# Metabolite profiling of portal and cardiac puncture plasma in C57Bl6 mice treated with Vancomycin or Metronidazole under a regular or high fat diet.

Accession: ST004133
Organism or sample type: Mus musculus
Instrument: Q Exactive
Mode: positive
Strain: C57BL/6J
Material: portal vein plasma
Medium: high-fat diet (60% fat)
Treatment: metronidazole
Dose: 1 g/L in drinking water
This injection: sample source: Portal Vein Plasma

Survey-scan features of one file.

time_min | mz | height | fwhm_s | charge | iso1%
6.46 | 121.083 | 1.9e5 | 1 | - | -
6.46 | 104.061 | 2.3e5 | 1 | - | -
6.47 | 443.294 | 2.0e6 | 4 | 1 | 22
6.47 | 441.279 | 6.1e5 | 3 | 1 | 20
6.47 | 385.376 | 3.4e5 | 3 | - | -
6.47 | 786.458 | 2.6e5 | 2 | - | -
6.47 | 315.225 | 1.8e5 | 2 | - | -
6.47 | 639.331 | 1.8e6 | 2 | 1 | 36
6.47 | 476.271 | 9.7e5 | 3 | 1 | 27
6.47 | 762.459 | 8.9e5 | 2 | 1 | 36
6.47 | 220.135 | 2.1e5 | 3 | - | -
6.47 | 347.133 | 1.7e5 | 3 | - | -
6.48 | 120.080 | 2.6e6 | 3 | 1 | 10
6.48 | 617.349 | 1.6e6 | 3 | 1 | 31
6.48 | 77.293 | 5.7e5 | 3 | - | -
6.48 | 353.142 | 1.1e6 | 5 | 1 | 22
6.49 | 450.285 | 6.1e5 | 5 | - | -
6.49 | 661.313 | 3.6e5 | 2 | - | -
6.49 | 640.203 | 2.0e5 | 1 | - | -
6.49 | 387.082 | 1.8e5 | 3 | - | -
6.50 | 90.275 | 3.1e5 | 3 | - | -
6.50 | 409.288 | 2.6e6 | 6 | 1 | 23
6.50 | 391.281 | 2.3e5 | 10 | - | -
6.51 | 449.281 | 2.5e6 | 6 | - | -
6.51 | 135.101 | 2.5e5 | 7 | - | -
6.51 | 367.267 | 2.4e5 | 5 | - | -
6.51 | 156.137 | 2.1e5 | 1 | - | -
6.51 | 264.194 | 2.0e5 | 3 | - | -
6.51 | 396.179 | 4.5e5 | 6 | - | -
6.51 | 395.186 | 2.5e5 | 4 | - | -
6.51 | 427.347 | 2.3e5 | 4 | - | -
6.52 | 106.823 | 4.6e5 | 6 | - | -
6.52 | 146.153 | 3.9e5 | 3 | - | -
6.52 | 254.196 | 2.6e5 | 4 | - | -
6.52 | 218.047 | 1.9e5 | 4 | - | -
6.52 | 214.154 | 1.1e6 | 5 | 2 | 27
6.52 | 156.101 | 7.9e5 | 5 | - | -
6.52 | 128.106 | 6.6e5 | 6 | - | -
6.52 | 100.111 | 6.1e5 | 3 | - | -
6.53 | 272.206 | 1.3e6 | 4 | 1 | 15
6.53 | 394.182 | 1.2e6 | 6 | - | -
6.53 | 204.058 | 2.1e5 | 5 | - | -
6.53 | 87.055 | 1.9e5 | 3 | - | -
6.53 | 102.127 | 1.4e6 | 20 | 1 | 7
6.53 | 90.976 | 4.6e5 | 6 | - | -
6.53 | 145.169 | 2.0e5 | 6 | - | -
6.53 | 86.096 | 2.0e5 | 4 | - | -
6.53 | 365.113 | 1.8e5 | 2 | - | -
6.54 | 204.044 | 5.2e5 | 4 | - | -
6.54 | 143.153 | 2.7e5 | 6 | - | -
6.54 | 173.200 | 1.8e5 | 3 | - | -
6.54 | 399.305 | 1.5e6 | 3 | 1 | 15
6.54 | 101.070 | 7.3e5 | 18 | - | -
6.54 | 173.077 | 2.8e5 | 3 | - | -
6.54 | 236.185 | 1.9e5 | 3 | - | -
6.55 | 123.091 | 1.8e5 | 7 | - | -
6.55 | 240.179 | 1.7e5 | 4 | - | -
6.55 | 115.069 | 1.8e6 | 1 | - | -
6.55 | 167.153 | 2.2e5 | 17 | - | -
6.55 | 217.103 | 1.8e5 | 4 | - | -
6.55 | 467.291 | 1.7e5 | 5 | - | -
6.56 | 201.068 | 7.1e5 | 3 | - | -
6.56 | 200.073 | 6.8e5 | 2 | 1 | 10
6.57 | 136.047 | 3.0e6 | 3 | 1 | 4
6.57 | 160.132 | 3.4e5 | 3 | - | -
6.57 | 289.045 | 3.0e5 | 3 | - | -
6.57 | 456.402 | 2.6e5 | 3 | 1 | 37
6.58 | 790.566 | 2.1e6 | 3 | 1 | 50
6.58 | 115.062 | 6.2e5 | 3 | - | -
6.58 | 467.240 | 3.5e5 | 2 | 1 | 22
6.58 | 158.153 | 1.9e5 | 3 | - | -
6.58 | 227.124 | 2.5e6 | 3 | 1 | 10
6.58 | 520.330 | 7.9e5 | 4 | 1 | 28
6.58 | 790.603 | 7.1e5 | 2 | 1 | 55
6.58 | 489.222 | 6.7e5 | 3 | 1 | 27
6.58 | 376.164 | 5.7e5 | 4 | 1 | 18
6.58 | 86.071 | 2.9e5 | 3 | - | -
6.58 | 454.386 | 2.1e5 | 3 | - | -
6.59 | 249.105 | 5.6e5 | 3 | - | -
6.59 | 604.350 | 7.3e5 | 5 | - | -
6.60 | 173.070 | 4.8e5 | 3 | 1 | 12
6.60 | 411.305 | 2.0e5 | 3 | - | -
6.60 | 766.567 | 2.4e6 | 3 | 1 | 47
6.60 | 415.300 | 6.7e5 | 3 | - | -
6.60 | 605.353 | 2.2e5 | 5 | 1 | 28
6.60 | 130.097 | 1.7e5 | 3 | - | -
6.61 | 89.615 | 2.1e5 | 1 | - | -
6.62 | 86.948 | 8.9e5 | 1 | - | -
6.62 | 87.060 | 4.2e5 | 1 | - | -
6.63 | 794.598 | 2.6e6 | 4 | 1 | 53
6.63 | 89.617 | 3.2e5 | 2 | - | -
6.63 | 427.386 | 2.5e5 | 3 | 1 | 22
6.63 | 796.576 | 1.9e6 | 4 | 1 | 47
6.64 | 792.582 | 1.5e6 | 4 | 1 | 51
6.64 | 87.060 | 1.4e6 | 2 | 1 | 3
6.64 | 146.092 | 2.7e5 | 4 | - | -
6.65 | 792.545 | 3.1e5 | 3 | 1 | 52
6.65 | 146.059 | 2.1e5 | 3 | - | -
6.65 | 796.612 | 1.1e6 | 5 | 1 | 38
6.65 | 159.091 | 5.7e5 | 3 | 1 | 12
